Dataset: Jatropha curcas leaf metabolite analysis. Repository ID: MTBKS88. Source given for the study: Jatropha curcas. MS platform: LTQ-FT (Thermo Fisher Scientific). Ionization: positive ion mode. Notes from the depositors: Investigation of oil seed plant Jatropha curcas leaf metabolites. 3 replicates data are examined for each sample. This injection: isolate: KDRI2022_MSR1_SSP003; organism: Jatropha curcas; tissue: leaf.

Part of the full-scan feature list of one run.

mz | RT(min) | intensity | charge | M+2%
249.207 | 5.29 | 1.2e4 | 1 | -
1119.727 | 5.29 | 5.0e3 | - | -
382.029 | 5.29 | 3.0e3 | - | -
235.177 | 5.32 | 2.1e4 | 1 | -
266.233 | 5.32 | 7.7e3 | - | -
469.354 | 5.32 | 7.6e3 | 1 | -
236.184 | 5.32 | 7.0e3 | - | -
271.183 | 5.32 | 6.4e3 | - | -
249.202 | 5.32 | 4.6e3 | - | -
491.336 | 5.32 | 4.3e3 | 1 | -
294.264 | 5.32 | 3.2e3 | - | -
505.361 | 5.32 | 3.0e3 | - | -
249.206 | 5.34 | 1.3e4 | - | -
249.204 | 5.34 | 4.0e3 | - | -
376.029 | 5.37 | 1.6e4 | - | -
379.039 | 5.37 | 9.8e3 | - | -
811.920 | 5.37 | 7.5e3 | - | -
271.190 | 5.37 | 3.7e3 | - | -
507.310 | 5.39 | 7.3e3 | - | -
273.136 | 5.42 | 9.6e3 | - | -
829.395 | 5.42 | 6.4e3 | - | -
410.848 | 5.45 | 1.8e4 | - | -
478.836 | 5.45 | 1.1e4 | - | -
344.859 | 5.45 | 6.2e3 | - | -
578.749 | 5.45 | 4.4e3 | - | -
494.794 | 5.45 | 3.6e3 | - | -
245.115 | 5.45 | 3.4e3 | - | -
746.695 | 5.48 | 2.3e4 | - | -
494.810 | 5.48 | 1.9e4 | - | -
235.181 | 5.48 | 1.8e4 | - | -
664.731 | 5.48 | 1.7e4 | - | -
814.683 | 5.48 | 1.6e4 | - | -
646.759 | 5.48 | 1.6e4 | - | -
730.721 | 5.48 | 1.6e4 | - | -
562.798 | 5.48 | 1.6e4 | - | -
898.644 | 5.48 | 1.4e4 | - | -
580.769 | 5.48 | 1.3e4 | - | -
258.900 | 5.48 | 1.3e4 | - | -
428.820 | 5.48 | 9.4e3 | - | -
982.605 | 5.48 | 8.0e3 | - | -
426.819 | 5.48 | 5.5e3 | - | -
746.682 | 5.48 | 4.7e3 | - | -
426.810 | 5.48 | 4.7e3 | - | -
526.768 | 5.48 | 4.3e3 | - | -
570.326 | 5.48 | 4.3e3 | - | -
572.754 | 5.48 | 3.7e3 | - | -
342.853 | 5.48 | 3.3e3 | - | -
420.806 | 5.48 | 3.3e3 | - | -
646.731 | 5.48 | 3.2e3 | 2 | -
444.794 | 5.51 | 2.3e4 | - | -
914.618 | 5.51 | 2.2e4 | - | -
764.667 | 5.51 | 2.2e4 | - | -
680.705 | 5.51 | 2.1e4 | - | -
848.629 | 5.51 | 2.0e4 | - | -
596.743 | 5.51 | 1.7e4 | - | -
932.590 | 5.51 | 1.7e4 | - | -
274.868 | 5.51 | 1.6e4 | - | -
358.826 | 5.51 | 1.4e4 | - | -
287.156 | 5.51 | 1.3e4 | - | -
512.782 | 5.51 | 1.3e4 | - | -
290.845 | 5.51 | 1.3e4 | - | -
998.579 | 5.51 | 1.3e4 | - | -
1000.577 | 5.51 | 1.2e4 | - | -
832.655 | 5.51 | 1.2e4 | - | -
748.693 | 5.51 | 1.0e4 | - | -
916.616 | 5.51 | 9.6e3 | - | -
442.793 | 5.51 | 9.5e3 | - | -
1082.541 | 5.51 | 8.9e3 | - | -
274.872 | 5.51 | 8.7e3 | - | -
900.641 | 5.51 | 8.7e3 | - | -
830.609 | 5.51 | 8.7e3 | - | -
290.850 | 5.51 | 8.6e3 | - | -
687.693 | 5.51 | 8.3e3 | - | -
276.872 | 5.51 | 7.7e3 | - | -
678.676 | 5.51 | 7.7e3 | - | -
1139.618 | 5.51 | 6.6e3 | 1 | -
846.613 | 5.51 | 6.4e3 | - | -
614.715 | 5.51 | 6.3e3 | - | -
510.766 | 5.51 | 5.9e3 | - | -
287.165 | 5.51 | 4.7e3 | - | -
360.824 | 5.51 | 4.6e3 | - | -
680.673 | 5.51 | 4.3e3 | - | -
647.209 | 5.51 | 4.2e3 | - | -
258.898 | 5.51 | 4.1e3 | - | -
662.702 | 5.51 | 3.4e3 | - | -
712.653 | 5.53 | 2.2e4 | - | -
460.768 | 5.53 | 2.2e4 | - | -
946.566 | 5.53 | 2.1e4 | - | -
290.841 | 5.53 | 2.0e4 | - | -
206.883 | 5.53 | 1.8e4 | - | -
1030.527 | 5.53 | 1.7e4 | - | -
628.691 | 5.53 | 1.6e4 | - | -
360.833 | 5.53 | 1.6e4 | - | -
864.603 | 5.53 | 1.6e4 | - | -
442.783 | 5.53 | 1.5e4 | - | -
374.799 | 5.53 | 1.4e4 | - | -
1016.552 | 5.53 | 1.3e4 | - | -
206.885 | 5.53 | 1.3e4 | - | -
694.649 | 5.53 | 1.3e4 | - | -
358.832 | 5.53 | 1.2e4 | - | -
